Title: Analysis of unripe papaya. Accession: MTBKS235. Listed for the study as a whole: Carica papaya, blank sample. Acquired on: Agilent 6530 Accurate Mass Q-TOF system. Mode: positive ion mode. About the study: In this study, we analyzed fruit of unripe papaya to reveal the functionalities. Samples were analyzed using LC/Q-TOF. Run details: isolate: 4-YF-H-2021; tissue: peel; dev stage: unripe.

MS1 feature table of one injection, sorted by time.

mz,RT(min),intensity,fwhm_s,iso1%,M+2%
279.158,35.41,1.3e3,22,-,-
380.334,35.41,1.5e3,11,-,-
432.331,35.41,1.3e3,22,-,-
345.256,35.41,1.2e3,4,-,-
433.330,35.42,1.3e3,15,-,-
185.097,35.43,1.4e3,7,-,-
420.320,35.44,1.8e3,26,-,-
748.040,35.44,1.6e3,2,-,-
924.011,35.44,1.7e3,3,-,-
246.242,35.45,1.2e3,10,-,-
336.309,35.46,1.5e3,12,-,-
158.963,35.46,1.2e3,8,-,-
144.981,35.47,1.2e3,6,-,-
380.335,35.47,1.3e3,3,-,-
193.143,35.48,1.3e3,9,-,-
408.315,35.49,1.5e3,4,-,-
230.248,35.49,1.5e3,5,-,-
391.282,35.49,1.4e3,4,-,-
115.083,35.50,1.5e3,5,-,-
102.087,35.50,1.4e3,8,-,-
336.305,35.50,1.4e3,6,-,-
308.281,35.50,1.3e3,5,-,-
452.394,35.51,1.1e3,2,-,-
340.394,35.52,1.4e3,3,-,-
748.032,35.54,1.5e3,2,-,-
408.314,35.54,1.4e3,1,-,-
102.081,35.55,1.3e3,2,-,-
103.956,35.55,1.2e3,22,-,-
556.441,35.55,1.2e3,8,-,-
163.130,35.56,1.5e3,11,-,-
291.251,35.56,1.4e3,2,-,-
340.390,35.56,1.3e3,6,-,-
185.093,35.57,1.9e3,2,-,-
228.200,35.58,1.4e3,3,-,-
274.273,35.59,1.8e3,20,-,-
408.307,35.61,1.3e3,4,-,-
230.247,35.61,1.5e3,7,-,-
308.279,35.61,1.3e3,5,-,-
427.376,35.63,1.9e3,51,-,-
924.015,35.63,1.9e3,17,-,-
